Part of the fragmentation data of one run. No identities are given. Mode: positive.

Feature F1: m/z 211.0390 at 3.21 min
202.0199/103
196.0328/28
194.9922/21
192.0391/26
188.0827/28
185.0117/18
184.0091/129
183.1464/18
178.0354/20
165.0255/22
163.0618/32
158.0319/17
147.0642/74
146.0619/1000
134.0617/18
133.1073/20
132.0491/54
130.0685/18
129.0570/57
128.0521/223
122.0667/28
122.0479/17
120.0818/27
118.0693/25
114.0516/18
103.0575/45
97.9738/18
91.0611/50

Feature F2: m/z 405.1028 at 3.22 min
389.9975/104
358.1051/81
343.9837/164
284.0417/91
266.0304/213
255.0732/81
246.0990/81
231.0770/81
224.0809/80
219.1250/86
214.0462/1000
210.0174/97
197.0494/91
186.0909/91
184.0867/80
180.0795/129
177.0545/94
173.1291/173
162.0626/135
158.0854/93
155.0775/101
146.0619/145
136.0784/129
132.0937/80
122.0629/97
120.0811/81
103.0580/120
102.0600/110

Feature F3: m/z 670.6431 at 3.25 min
554.1801/59
506.1942/61
386.1671/104
359.1796/67
336.1495/99
335.1505/73
318.1376/238
317.1368/899
301.1389/94
300.1259/202
299.1278/1000
294.1844/71
289.1357/85
286.1028/68
275.1132/62
214.0535/88
213.1229/65
196.0676/62
193.0934/157
184.0755/315
182.0800/69
176.0805/86
175.0753/413
163.0766/75
149.0621/93
123.0496/175
117.0826/62
104.1104/81

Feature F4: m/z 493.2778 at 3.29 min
493.2796/1000
476.2589/158
465.2559/201
464.2551/146
426.1694/136
323.0540/133
322.1455/168
280.1359/121
279.1295/399
267.1203/153
266.0927/153
265.0854/838
253.0801/207
252.0734/165
251.0697/315
229.2001/209
214.1863/121
197.1298/177
185.1643/127
185.0883/122
184.0746/452
155.1238/272
153.0563/123
136.0792/231
120.0603/158
100.0830/126
98.0999/296
84.0839/140

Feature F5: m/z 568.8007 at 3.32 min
566.3046/104
566.2053/83
526.2192/94
433.2277/116
420.4503/79
387.2394/86
340.1552/93
339.1730/92
339.1404/135
338.1392/94
337.1661/127
325.1841/117
322.1170/80
302.1510/493
267.1642/83
255.1223/79
245.1316/290
244.1137/78
242.1425/114
218.1388/272
217.1348/1000
213.1181/164
201.0842/185
148.0657/80
143.1206/98
136.0809/145
135.1186/83
85.0893/82

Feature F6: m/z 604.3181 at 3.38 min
604.3204/172
586.3112/75
568.3005/94
551.2922/122
550.2881/357
532.2796/161
521.2793/223
520.2791/553
442.2715/94
425.2419/107
402.2336/78
385.2268/61
384.2255/253
367.2130/74
366.2149/189
331.1845/70
295.1663/68
277.1896/122
275.1750/454
234.1345/76
220.1350/67
216.1239/133
207.1205/123
206.1184/1000
198.1128/125
180.1037/324
162.0932/143
150.0941/298

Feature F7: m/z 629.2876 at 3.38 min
627.3068/194
626.3016/152
583.7626/51
506.2646/79
436.1927/71
419.1821/100
418.1794/281
400.1717/74
386.1524/59
350.1312/70
332.1225/96
331.1522/56
299.1197/53
289.1405/196
281.1106/47
259.1215/45
258.1136/144
257.1129/1000
239.1020/81
235.1071/107
216.1038/61
215.1027/495
203.1402/65
197.0956/105
154.0500/45
146.0884/85
111.0497/46
87.0630/46

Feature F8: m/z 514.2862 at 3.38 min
514.2824/173
496.2862/145
331.1978/99
295.2220/114
294.2152/232
278.1945/200
278.1391/452
277.1916/573
277.1533/346
275.1334/185
274.1082/128
260.1177/119
220.1326/132
218.0993/106
217.1004/199
206.1176/1000
202.0894/113
201.1212/117
185.1623/144
175.0790/120
171.1130/133
159.1010/100
155.1184/122
143.1188/127
136.0795/174
136.0645/94
120.0838/157
116.0794/120

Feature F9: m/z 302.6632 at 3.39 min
275.1776/82
256.1895/102
244.1062/76
242.0434/76
238.1821/64
216.1220/282
207.1255/88
206.1195/495
199.0696/79
198.1085/109
195.0904/105
194.1170/66
180.1008/148
168.1057/72
162.0602/137
160.0767/69
159.1137/71
159.0969/102
154.0899/104
150.0934/72
140.0768/61
129.1059/100
128.0702/89
123.0492/69
120.0865/121
116.0760/68
107.0535/1000
86.1011/88

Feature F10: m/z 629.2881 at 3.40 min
627.3062/211
627.1416/98
626.3030/317
577.3160/72
534.2391/72
506.2632/221
436.1878/275
430.2358/98
419.1953/74
418.1802/436
400.1745/98
386.1534/97
299.1237/66
289.1417/190
283.1109/77
275.1422/77
265.1074/101
257.1110/1000
216.1003/98
215.1032/581
203.1416/113
201.1236/68
198.0776/85
185.0910/93
173.1342/93
162.0565/71
146.0871/115
138.0596/87

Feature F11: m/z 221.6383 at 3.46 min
216.9718/23
206.1210/96
204.9481/47
202.0179/28
197.0133/21
188.9360/24
174.9863/39
173.0155/26
170.0630/21
163.0603/52
162.0557/1000
158.9753/21
147.0852/21
145.0807/23
145.0483/30
144.0483/126
142.0829/40
135.0668/53
134.0647/176
130.0686/32
129.0773/38
123.0545/24
121.0664/26
117.0778/26
116.0526/56
108.0581/30
107.0515/97
81.0748/29

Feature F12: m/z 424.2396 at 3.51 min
254.1047/45
239.0708/37
233.1071/61
231.1748/130
215.0303/38
213.1272/68
210.0840/45
196.0781/71
192.1199/40
187.0502/37
183.1507/37
181.0580/51
164.0736/47
159.0903/92
155.1146/39
145.0990/87
143.0881/42
137.0603/37
130.0718/64
128.0705/184
123.0558/61
121.1038/42
120.0849/107
119.0927/174
118.0900/1000
111.0489/41
110.0768/60
100.0801/692

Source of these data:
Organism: Mus musculus
Mass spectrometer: maXis 4G
This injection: extract: methanol-water (7:3); material: feces; treatment: glycocholic acid gavage; time: time point 1
Title: Bile acids gavage experiment
Repository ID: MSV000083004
